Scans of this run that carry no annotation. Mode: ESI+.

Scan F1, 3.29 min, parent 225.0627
86.092 1
101.949 3
126.034 1
127.980 1
129.043 1
130.044 2
147.052 1
152.049 10
153.046 3
154.051 2
159.066 2
165.064 1
167.002 2
170.056 4
171.054 8
172.065 2
178.010 1
179.060 100
180.064 18
181.054 2
183.063 2
192.991 2
197.071 5
203.027 2
207.056 27
208.053 4
210.127 2
225.065 19

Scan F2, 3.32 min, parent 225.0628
116.002 2
120.047 1
128.049 1
130.045 4
131.042 1
141.957 1
152.047 8
153.044 8
154.040 1
156.985 1
159.063 3
163.170 2
165.089 2
170.058 5
171.052 9
179.060 100
180.064 15
181.075 3
185.972 1
190.995 2
196.076 1
197.069 8
198.072 2
207.054 32
208.062 4
210.016 1
212.063 1
225.066 9

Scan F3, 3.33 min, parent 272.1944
146.064 16
158.069 20
159.065 55
160.066 22
166.057 18
168.075 22
172.079 24
175.063 16
176.066 25
179.066 13
184.076 68
185.087 48
198.083 36
234.954 18
249.144 22
249.970 22
256.175 25
258.148 14
270.185 100

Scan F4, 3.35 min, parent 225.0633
128.046 1
146.057 1
152.048 7
153.050 2
170.059 5
171.057 4
172.057 1
179.060 100
180.062 12
181.073 2
197.071 11
198.073 2
207.056 21
208.058 5

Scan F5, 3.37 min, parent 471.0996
104.912 8
207.052 16
210.220 7
225.075 5
226.109 7
244.143 6
246.055 7
247.049 100
248.048 23
253.048 11
263.874 6
265.045 6
274.066 8
289.135 5
306.916 6
319.163 7
360.118 5
369.063 6
440.167 6

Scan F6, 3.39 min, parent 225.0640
128.050 1
130.038 1
152.049 8
153.047 5
170.059 4
171.055 3
179.061 100
180.062 14
181.066 1
197.070 11
198.075 1
207.056 41
208.058 6
225.068 10

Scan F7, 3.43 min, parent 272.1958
130.059 10
146.959 7
158.061 9
159.067 100
160.072 12
161.076 10
168.075 22
172.077 25
179.058 8
183.098 11
184.074 35
185.082 9
186.093 18
195.096 7
198.090 8
199.096 9
202.111 9
264.983 9
270.182 52

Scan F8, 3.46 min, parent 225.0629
115.050 5
128.043 4
129.039 6
152.043 10
153.040 11
170.056 8
170.972 3
172.073 4
177.084 3
179.060 100
180.066 40
181.080 4
184.071 8
185.078 5
197.086 6
203.100 4
207.056 33
208.053 9
209.060 4
225.065 8

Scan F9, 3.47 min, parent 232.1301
130.066 6
133.052 9
146.058 32
147.066 25
159.065 15
160.074 5
162.056 5
174.069 8
175.062 100
176.170 5
186.051 7
230.144 8
232.133 77

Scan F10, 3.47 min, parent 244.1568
156.075 34
158.057 51
159.065 100
160.070 35
163.056 21
172.079 83
174.061 28
175.063 54
184.071 54
185.081 98
186.085 43
200.113 27
212.109 62
227.011 21
242.151 33

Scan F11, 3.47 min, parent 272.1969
126.084 7
146.064 5
158.062 8
159.066 43
160.066 14
162.056 7
168.075 6
172.075 21
173.087 4
175.062 11
184.075 34
185.087 13
186.085 14
187.095 4
198.095 7
200.113 4
228.136 4
229.167 5
232.936 5
244.129 5
262.942 4
270.186 26
272.199 100

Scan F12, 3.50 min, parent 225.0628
125.041 5
130.040 6
146.057 5
152.048 8
153.042 23
179.059 100
180.065 12
190.028 7
192.953 9
197.070 27
198.799 7
207.056 47
208.054 11

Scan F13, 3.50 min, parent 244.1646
83.079 24
120.039 13
144.046 18
156.084 15
158.073 13
159.067 100
160.064 18
162.048 22
166.057 19
170.955 12
172.078 76
173.081 31
175.062 29
176.026 12
184.076 28
185.081 30
186.086 40
199.060 12
242.160 27

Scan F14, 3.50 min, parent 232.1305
104.045 7
132.961 6
134.051 5
147.071 12
159.071 27
172.078 7
174.078 6
175.063 49
176.068 9
188.073 7
230.147 11
232.133 100

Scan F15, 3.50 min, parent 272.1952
144.052 8
158.057 11
159.067 83
160.066 14
162.056 10
168.084 8
172.075 71
173.078 17
175.063 24
176.060 12
177.042 8
182.889 15
184.074 68
185.083 26
187.061 13
196.068 14
198.081 9
202.111 11
234.974 8
239.125 16
241.150 12
254.149 12
270.184 100
270.270 12

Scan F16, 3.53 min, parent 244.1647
101.949 7
103.047 6
131.071 7
145.049 7
146.057 11
147.068 7
158.058 9
159.066 100
160.072 14
161.068 5
162.057 4
163.146 8
168.092 4
172.076 54
173.073 7
174.054 10
175.065 22
176.060 5
184.073 18
186.056 14
200.108 12
210.081 7
242.156 8

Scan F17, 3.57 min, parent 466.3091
157.099 12
158.082 49
159.113 17
173.127 11
189.161 10
201.161 14
209.133 14
211.146 24
213.158 36
225.164 15
227.152 18
239.184 16
241.193 10
242.181 10
255.181 15
264.164 12
277.181 10
293.230 17
304.186 10
309.254 12
318.210 16
319.241 66
329.112 10
337.253 92
338.254 17
412.283 100
413.286 15
414.285 10

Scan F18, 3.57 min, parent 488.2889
105.069 67
158.097 62
183.072 64
188.143 56
212.156 76
215.062 76
226.042 56
244.169 58
260.162 100
261.137 42
277.219 44
305.978 56
311.894 87
339.261 53
340.283 56
362.080 58
371.787 44
374.792 42
410.812 69
412.286 47
413.288 71
432.312 51
442.269 64
450.227 53
457.805 60
468.257 44
470.287 89
485.844 51

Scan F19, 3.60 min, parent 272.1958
136.043 6
143.076 5
146.065 5
158.062 3
159.068 34
160.074 8
167.069 9
168.084 3
169.077 7
172.073 45
174.086 4
175.065 3
184.072 45
185.087 31
186.088 3
189.080 4
198.100 5
201.082 4
202.111 3
205.040 4
206.045 3
270.186 52
272.199 100

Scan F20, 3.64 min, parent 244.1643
118.064 2
134.102 3
145.050 3
146.061 6
147.060 3
158.053 3
159.067 100
160.076 13
161.068 3
162.046 6
163.056 3
166.065 2
171.965 3
172.077 24
173.087 8
174.054 5
175.064 14
176.068 3
176.898 4
184.074 4
185.081 5
186.089 5
198.090 3
199.114 3
208.928 3
215.100 3
242.154 9

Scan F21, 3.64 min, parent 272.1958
93.058 2
126.056 3
145.050 3
159.066 33
160.070 6
161.076 3
162.070 4
168.084 3
172.077 22
173.087 6
174.086 3
178.062 3
184.075 28
185.079 21
186.092 10
187.087 7
188.082 4
198.095 3
219.800 3
223.034 3
225.057 2
239.126 4
252.000 3
270.183 30
272.200 100

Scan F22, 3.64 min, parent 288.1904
70.067 13
120.977 13
146.057 22
156.087 10
158.054 14
159.071 39
160.072 23
172.074 29
174.044 10
175.004 10
175.065 46
176.068 17
183.070 9
184.074 31
185.081 51
186.064 32
190.089 10
196.077 9
198.094 30
199.114 11
200.110 9
202.079 10
212.110 11
230.947 9
244.937 10
268.162 9
270.183 100
286.184 57

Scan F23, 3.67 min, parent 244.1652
98.055 3
130.061 10
132.057 4
140.004 3
143.068 5
144.038 3
145.061 3
146.065 3
154.067 3
158.061 9
159.067 100
160.070 14
161.074 4
162.081 4
172.076 27
173.079 5
175.063 13
177.042 4
179.064 4
184.075 20
185.086 6
186.089 5
189.080 4
198.090 4
201.098 4
209.048 3
227.098 4
242.148 6

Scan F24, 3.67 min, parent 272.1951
130.069 5
145.073 7
146.057 6
152.954 7
156.076 5
159.070 35
160.066 5
162.056 4
168.079 14
169.085 9
171.072 4
172.075 38
173.087 15
174.082 9
175.065 15
183.072 5
184.075 49
185.082 45
186.087 11
188.082 4
198.090 6
199.087 5
232.130 4
247.978 6
270.184 100
270.301 5

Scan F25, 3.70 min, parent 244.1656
117.048 3
132.080 4
146.057 5
148.074 3
158.060 2
159.067 86
160.071 17
163.007 4
166.065 3
168.094 4
169.080 4
172.077 22
173.082 4
175.064 3
184.079 10
185.083 4
186.085 4
198.090 3
242.153 9
244.168 100

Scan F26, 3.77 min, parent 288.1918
146.057 8
159.066 58
160.077 11
162.060 6
172.073 20
173.078 16
174.086 5
175.060 13
176.066 6
184.077 14
185.076 9
186.090 19
188.064 8
189.076 8
198.092 14
199.096 8
200.084 5
201.066 5
205.085 6
210.090 5
212.109 8
226.132 6
228.152 5
251.928 6
254.149 5
270.185 100
286.181 35
288.196 65

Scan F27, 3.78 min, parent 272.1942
117.062 12
132.043 5
158.052 7
159.068 97
160.076 11
161.044 7
162.056 12
162.154 6
170.023 10
171.890 7
172.079 30
175.063 40
179.886 7
184.077 46
185.082 27
186.089 15
187.115 6
188.064 5
189.071 6
198.086 9
199.080 7
200.071 11
204.939 7
217.932 8
224.139 8
228.136 7
229.998 6
270.184 100

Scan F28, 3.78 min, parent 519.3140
119.070 6
198.090 7
210.053 4
214.110 4
244.169 5
246.185 4
248.159 6
258.150 69
259.151 10
260.165 100
261.166 25
262.169 6
263.129 7
271.129 5
274.171 5
281.117 6
286.184 6
293.153 4
307.922 5
372.217 10
391.186 6
417.831 5
439.044 5
440.448 6
443.812 4
451.106 5

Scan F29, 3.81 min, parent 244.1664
92.059 5
104.052 3
116.064 3
118.064 4
120.039 4
130.072 8
132.080 4
145.054 4
146.063 8
158.059 8
159.067 100
160.075 15
161.080 4
168.079 9
169.082 4
172.076 47
173.083 14
175.061 51
176.065 4
184.075 24
185.086 12
185.156 3
186.190 4
187.113 3
188.075 4
190.098 4
238.259 4
242.152 26

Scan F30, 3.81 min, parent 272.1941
128.060 5
130.069 4
144.038 7
145.063 6
155.074 4
158.017 4
159.068 75
160.075 18
162.053 7
168.089 5
172.076 47
175.061 6
177.034 6
180.083 5
183.072 4
184.075 64
185.083 33
186.087 15
189.062 4
198.104 8
199.105 4
200.070 5
202.084 4
223.091 4
226.109 4
238.111 6
240.142 4
270.185 100

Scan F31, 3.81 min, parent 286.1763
94.063 7
144.030 6
146.034 7
156.058 7
159.067 56
160.073 15
162.056 26
172.079 6
173.082 7
174.061 7
175.061 34
183.063 13
184.072 28
185.086 11
186.067 12
188.077 11
196.073 7
198.085 13
199.093 6
201.052 6
202.084 9
230.114 7
239.924 6
240.145 8
270.190 23
271.192 6
284.198 7
286.180 100

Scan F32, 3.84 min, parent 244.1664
119.997 1
122.037 1
129.065 1
130.060 2
131.071 1
144.040 1
145.049 1
146.063 3
155.972 1
157.088 1
158.058 4
159.068 51
160.070 7
161.079 1
162.048 1
168.085 3
172.076 20
173.080 5
174.088 2
175.062 10
176.065 1
184.075 26
185.082 10
186.086 4
198.092 2
214.119 1
242.152 15
244.169 100

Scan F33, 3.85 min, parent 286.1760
104.045 15
130.066 26
146.067 13
158.057 46
159.066 79
160.065 29
162.056 35
168.075 28
175.068 30
176.066 14
183.067 36
184.077 81
185.087 25
186.056 30
188.068 14
196.076 15
198.093 100
199.105 22
202.105 19
210.081 16
223.014 15
238.117 15
239.924 14
244.172 13
269.160 14
270.175 18
284.075 13
284.190 25

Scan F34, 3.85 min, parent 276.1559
138.996 10
143.068 6
146.062 12
158.049 8
159.070 15
160.042 11
162.056 5
172.071 8
173.070 8
175.061 34
176.060 16
177.076 6
178.041 5
179.049 7
180.049 10
185.078 5
186.094 5
188.068 23
198.108 6
202.087 12
228.030 5
229.177 8
232.168 8
258.155 10
268.042 8
273.209 6
274.182 100
276.156 21

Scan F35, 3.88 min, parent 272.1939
132.043 3
145.066 4
147.068 3
156.075 4
158.097 3
158.933 4
159.067 79
160.066 4
168.066 3
172.077 27
173.074 6
174.059 3
175.062 10
183.063 3
184.076 48
185.083 30
186.086 21
188.076 6
196.085 2
197.086 3
198.091 7
199.077 3
211.840 3
212.105 2
215.081 3
234.037 3
239.905 4
270.185 100

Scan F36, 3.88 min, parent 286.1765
130.066 8
140.050 8
146.060 10
156.075 16
158.056 11
159.066 33
160.069 14
162.051 16
172.073 19
173.087 7
174.055 16
175.057 17
176.068 13
177.063 8
180.074 7
183.068 9
184.073 51
185.085 18
186.082 23
188.073 13
198.089 82
199.100 15
212.125 11
217.114 8
226.115 11
240.142 18
270.180 10
286.178 100

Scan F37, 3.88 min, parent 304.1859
115.050 4
117.068 3
130.066 4
144.045 5
146.061 5
158.064 7
159.064 17
160.074 4
162.056 10
170.064 5
171.072 4
172.074 5
175.058 6
176.069 23
183.071 19
184.074 9
185.078 4
185.894 6
188.068 4
190.072 4
198.093 12
199.102 6
252.911 5
258.138 5
286.181 100
287.183 19
288.193 6
304.190 8

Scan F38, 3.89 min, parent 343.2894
86.092 12
183.174 5
185.013 9
190.028 8
197.131 7
240.082 11
240.231 100
241.236 10
260.149 7
268.052 8
273.064 10
274.857 9
313.720 8
330.107 9

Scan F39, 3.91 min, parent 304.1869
77.035 4
146.051 9
158.057 6
159.068 36
160.072 6
161.044 4
162.058 16
162.121 4
172.072 8
173.078 6
175.063 8
176.066 7
177.076 6
183.065 10
184.072 25
186.055 5
188.072 9
198.091 23
198.188 4
199.096 4
202.084 6
209.989 6
212.118 4
234.047 4
240.136 4
268.167 4
286.180 100
287.181 17

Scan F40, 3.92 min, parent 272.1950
92.059 4
117.055 3
120.046 4
130.066 4
145.049 3
146.064 4
153.041 5
158.061 9
159.067 100
160.071 11
161.080 4
168.075 12
172.074 46
173.082 17
175.060 11
184.075 65
185.080 39
186.093 20
187.097 5
188.067 11
198.096 3
200.117 5
213.113 6
214.124 3
217.077 4
226.119 6
249.980 4
270.185 79

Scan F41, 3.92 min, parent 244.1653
126.973 9
142.063 6
146.057 12
147.060 11
154.075 10
158.057 8
159.067 100
160.069 13
162.853 6
172.074 30
175.063 7
177.042 7
185.078 10
186.054 10
187.061 19
188.073 16
193.958 7
200.076 18
201.079 8

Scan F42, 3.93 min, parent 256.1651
119.955 7
130.066 10
131.064 7
143.053 10
145.042 7
146.057 10
156.076 7
158.056 28
159.069 100
162.056 27
168.080 6
172.075 54
175.064 43
176.068 7
184.080 13
185.088 3
186.059 44
188.066 18
199.114 6
200.122 5
201.079 4
228.146 5
252.941 9
253.987 7

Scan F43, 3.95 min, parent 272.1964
89.044 3
91.052 2
131.078 3
146.057 3
156.083 4
158.056 7
159.067 100
160.072 14
162.067 3
168.081 5
169.085 3
172.076 53
173.076 7
175.063 16
182.099 4
183.069 4
184.075 65
185.083 34
186.086 13
188.064 5
198.086 3
199.096 3
200.107 4
212.100 3
214.110 6
226.128 3
228.132 4
270.184 77

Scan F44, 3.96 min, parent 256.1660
130.066 15
146.057 18
147.071 12
158.065 26
159.070 53
160.062 16
168.081 23
172.071 12
173.076 29
174.055 22
175.066 39
184.075 71
185.083 27
186.059 100
187.095 13
188.071 44
198.099 20
198.934 21
199.096 12
200.085 9
202.084 15
212.100 14
236.207 14
252.958 16
256.169 55

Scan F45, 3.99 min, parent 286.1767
130.062 8
145.049 8
146.060 9
156.079 9
158.060 11
159.065 57
162.054 23
170.062 6
172.076 33
173.077 15
174.056 7
175.062 17
176.065 7
180.074 8
183.065 13
184.073 46
185.080 14
185.946 6
186.084 19
188.073 20
189.075 10
198.090 69
199.099 13
212.105 12
226.121 8
240.138 8
284.208 9
286.181 100

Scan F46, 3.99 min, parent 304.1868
132.080 7
146.060 10
147.072 10
158.064 25
159.065 60
160.074 7
172.098 10
174.044 9
175.063 34
176.069 29
177.076 9
184.091 8
186.056 21
196.076 7
200.074 8
201.080 11
215.090 8
229.109 7
241.229 7
242.945 7
250.908 10
256.175 8
257.186 7
273.138 9
284.170 12
286.179 100
287.185 10
302.182 21

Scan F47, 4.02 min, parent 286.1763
130.059 7
132.042 5
145.061 5
147.065 13
155.073 6
158.061 14
159.065 73
160.072 14
162.053 18
163.064 5
172.076 25
174.056 8
175.062 45
180.082 7
183.070 9
184.075 39
185.080 26
186.066 10
188.069 6
198.091 66
199.098 18
201.073 5
202.089 5
212.105 9
213.113 7
240.137 6
284.203 6
286.179 100

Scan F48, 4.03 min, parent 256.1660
98.972 7
110.977 7
116.029 9
121.060 13
130.062 7
131.012 6
146.056 13
147.064 7
156.075 6
159.068 54
160.049 8
168.001 6
168.075 5
172.075 15
173.084 9
174.043 14
175.064 56
181.033 9
184.080 17
185.078 10
186.055 100
188.070 28
189.062 9
201.079 10
213.113 9
221.057 9
237.040 6
256.167 21

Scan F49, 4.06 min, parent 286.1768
118.064 4
130.060 3
132.043 4
144.045 5
146.057 5
156.079 5
158.060 10
159.069 47
160.073 11
162.052 15
163.064 3
170.058 4
172.074 20
173.078 5
174.055 9
175.063 17
176.066 8
183.067 9
184.076 30
185.083 15
198.090 47
199.091 9
200.072 4
212.106 7
240.138 7
258.189 5
284.195 3
286.181 100

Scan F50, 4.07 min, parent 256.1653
105.055 8
111.044 5
116.029 10
146.060 14
147.067 10
158.064 7
159.069 29
162.925 6
168.083 6
172.070 24
173.080 8
174.053 7
175.065 51
176.048 9
182.092 6
184.079 16
185.072 19
186.056 100
188.066 8
189.090 8
198.089 6
199.104 13
200.071 25
200.808 5
202.087 5
222.966 7
252.019 7

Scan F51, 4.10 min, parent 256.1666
146.003 7
146.061 15
147.060 7
154.067 6
159.068 75
160.075 7
168.083 5
170.097 4
171.066 4
172.072 26
173.091 4
174.054 11
175.063 24
176.068 4
184.075 38
185.080 7
186.059 100
187.060 6
188.069 17
189.064 7
198.083 9
199.094 3
200.073 11
202.090 6
252.941 8
256.167 55

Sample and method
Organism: Pseudomonas aeruginosa
Instrument: microTOF LC
Strain: PA14
Extract: ethyl acetate/methanol
Genotype: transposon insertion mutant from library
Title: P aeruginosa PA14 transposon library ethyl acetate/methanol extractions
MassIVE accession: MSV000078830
